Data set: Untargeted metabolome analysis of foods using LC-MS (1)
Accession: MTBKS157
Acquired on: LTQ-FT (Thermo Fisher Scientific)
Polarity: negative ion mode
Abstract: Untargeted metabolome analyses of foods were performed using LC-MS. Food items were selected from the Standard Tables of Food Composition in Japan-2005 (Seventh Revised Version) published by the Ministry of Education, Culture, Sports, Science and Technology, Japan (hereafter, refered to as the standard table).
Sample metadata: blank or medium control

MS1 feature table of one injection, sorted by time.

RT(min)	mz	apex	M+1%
86.04	394.596	1.1e3	-
86.04	460.361	8.5e2	-
86.04	424.950	8.3e2	-
86.04	355.228	5.7e2	-
86.15	515.144	5.6e2	-
86.21	552.446	1.5e3	-
86.21	502.229	9.7e2	-
86.21	295.226	7.2e2	-
86.31	329.231	8.2e2	31
86.37	789.158	7.9e2	-
86.37	408.265	6.9e2	-
86.43	339.197	1.7e3	-
86.43	424.954	1.1e3	-
86.48	394.607	1.1e3	-
86.48	460.371	7.0e2	-
86.48	341.213	7.0e2	-
86.48	327.215	6.1e2	-
86.54	241.180	9.0e2	-
86.59	789.193	1.5e3	-
86.59	552.435	1.3e3	-
86.59	394.603	1.1e3	-
86.59	394.597	9.9e2	-
86.70	690.555	1.4e3	-
86.70	257.211	9.4e2	-
86.70	424.968	6.5e2	-
86.70	211.206	5.5e2	-
86.81	435.238	9.0e2	-
86.81	394.587	7.8e2	-
86.81	408.265	5.8e2	-
86.92	253.252	6.2e2	-
86.98	1104.824	9.2e2	-
86.98	368.292	5.4e2	-
87.03	613.815	2.1e3	-
87.03	424.955	1.3e3	-
87.03	460.364	8.8e2	-
87.03	280.981	5.4e2	-
87.09	425.236	8.7e2	-
87.09	309.205	5.8e2	-
87.14	613.794	1.3e3	-
87.14	425.209	5.8e2	-
87.14	424.933	5.5e2	-
87.19	424.940	9.1e2	-
87.25	552.422	1.4e3	-
87.25	920.689	9.6e2	-
87.25	502.204	8.5e2	-
87.25	460.354	8.5e2	-
87.25	408.265	6.9e2	-
87.31	358.247	8.9e2	-
87.31	394.589	8.7e2	-
87.36	460.367	9.4e2	-
87.36	421.223	5.4e2	-
87.42	354.216	6.1e2	-
87.47	329.231	9.5e2	-
87.53	394.594	1.4e3	-
87.53	345.244	5.4e2	-
87.53	368.286	5.2e2	-
87.58	359.259	1.9e3	-
87.58	552.427	1.5e3	-
87.58	397.104	7.5e2	-
87.58	613.782	6.7e2	-
87.69	789.165	1.7e3	-
87.69	394.591	1.3e3	-
87.69	1380.995	1.3e3	-
87.69	424.940	1.3e3	-
87.69	619.453	8.7e2	-
87.69	326.185	6.2e2	-
87.69	563.536	6.0e2	-
87.69	538.090	5.3e2	-
87.75	552.420	1.6e3	-
87.75	327.252	1.1e3	-
87.75	460.351	8.7e2	-
87.75	368.290	5.9e2	-
87.75	1110.441	5.5e2	-
87.80	526.970	1.9e3	-
87.80	424.945	1.3e3	-
87.80	297.151	1.1e3	-
87.80	462.975	1.0e3	-
87.80	253.252	6.2e2	-
87.80	1465.930	6.1e2	-
87.86	295.226	7.3e2	-
87.91	424.949	1.1e3	-
87.91	502.211	8.3e2	-
87.91	445.217	8.0e2	-
87.91	244.199	5.5e2	-
87.97	339.197	1.8e3	-
87.97	197.190	6.8e2	-
88.02	789.181	1.7e3	-
88.02	854.473	1.0e3	-
88.02	804.493	9.1e2	-
88.02	502.219	8.7e2	-
88.02	784.436	8.1e2	-
88.02	552.132	7.2e2	-
88.02	524.187	6.7e2	-
88.07	394.600	1.2e3	-
88.18	613.784	1.9e3	-
88.18	424.927	8.9e2	-
88.18	394.581	8.0e2	-
88.18	789.131	7.1e2	-
88.18	259.190	6.6e2	-
88.18	460.340	6.0e2	-
88.18	502.186	5.9e2	-
88.24	552.408	1.0e3	-
88.24	424.932	7.0e2	-
88.24	357.207	6.5e2	-
88.24	394.575	5.5e2	-
88.29	439.215	1.2e3	-
88.29	403.249	1.1e3	-
88.29	1110.401	5.6e2	-
88.35	613.791	2.1e3	-
88.35	690.510	2.0e3	21
88.35	789.149	1.6e3	-
88.35	424.938	1.1e3	-
88.35	394.586	1.1e3	-
88.35	502.198	7.4e2	-
88.35	340.237	6.8e2	-
88.35	408.265	6.5e2	-
88.46	443.238	5.8e2	-
88.52	343.265	1.5e3	-
88.57	461.230	9.9e2	-
88.57	855.477	5.9e2	-
88.57	197.190	5.7e2	-
88.69	613.801	2.0e3	-
88.69	339.197	1.9e3	-
88.69	789.166	1.6e3	-
88.69	552.423	1.5e3	-
88.69	394.590	1.3e3	-
88.69	251.070	1.3e3	-
88.69	424.943	1.2e3	-
88.69	502.203	8.7e2	-
88.69	920.683	7.8e2	-
88.69	340.237	7.1e2	-
88.69	368.285	6.0e2	-
88.74	552.413	7.6e2	-
88.74	251.237	6.2e2	-
88.85	690.508	1.5e3	-
88.85	354.216	6.9e2	-
88.85	424.933	6.0e2	-
88.85	360.263	5.4e2	-
88.90	613.815	1.9e3	-
88.90	789.184	1.4e3	-
88.90	552.435	1.3e3	-
88.90	325.218	9.1e2	-
88.90	920.707	7.4e2	-
88.90	460.365	6.8e2	-
88.96	424.953	9.2e2	-
88.96	394.594	8.5e2	-
89.07	429.241	1.5e3	-
89.07	347.241	1.1e3	-
89.07	358.247	7.7e2	-
89.13	613.806	2.0e3	-
89.13	424.948	1.2e3	-
89.13	460.359	8.5e2	-
89.19	920.691	8.3e2	-
89.24	329.231	1.1e3	-
89.24	1104.818	7.5e2	-
89.24	502.208	7.5e2	-
89.30	613.816	1.7e3	-
89.36	460.355	7.6e2	-
89.47	613.823	1.7e3	-
89.47	552.442	1.1e3	-
89.47	424.957	9.9e2	-
89.47	327.215	5.5e2	-
89.58	690.531	2.1e3	-
89.58	789.176	1.5e3	-
89.58	368.293	5.8e2	-
89.64	613.811	2.0e3	-
89.64	552.428	1.3e3	-
89.69	690.560	1.5e3	-
89.69	403.249	1.3e3	-
89.75	502.227	9.6e2	-
89.75	394.609	9.5e2	-
89.75	424.963	9.1e2	-
89.75	460.376	6.3e2	-
89.80	341.213	8.1e2	-
89.80	358.247	6.8e2	-
89.86	789.200	1.3e3	-
89.86	1104.856	6.7e2	-
89.92	690.551	1.9e3	-
89.92	613.829	1.8e3	-
89.92	552.447	1.2e3	-
89.92	408.265	8.9e2	-
89.92	920.723	7.8e2	-
89.92	326.185	6.9e2	-
90.03	789.189	1.4e3	-
90.03	1381.047	1.1e3	-
90.03	394.603	9.9e2	-
90.03	460.369	7.0e2	-
90.03	502.220	6.7e2	-
90.03	725.513	5.4e2	-
90.08	689.493	6.4e2	-
90.14	297.242	1.9e3	-
90.14	399.233	5.3e2	-
90.20	613.798	1.8e3	-
90.20	424.941	9.4e2	-
90.25	329.231	1.4e3	-
90.25	789.161	1.3e3	-
90.25	502.197	6.7e2	-
90.25	707.504	6.3e2	36
90.31	353.213	2.1e3	31
90.31	690.514	1.9e3	-
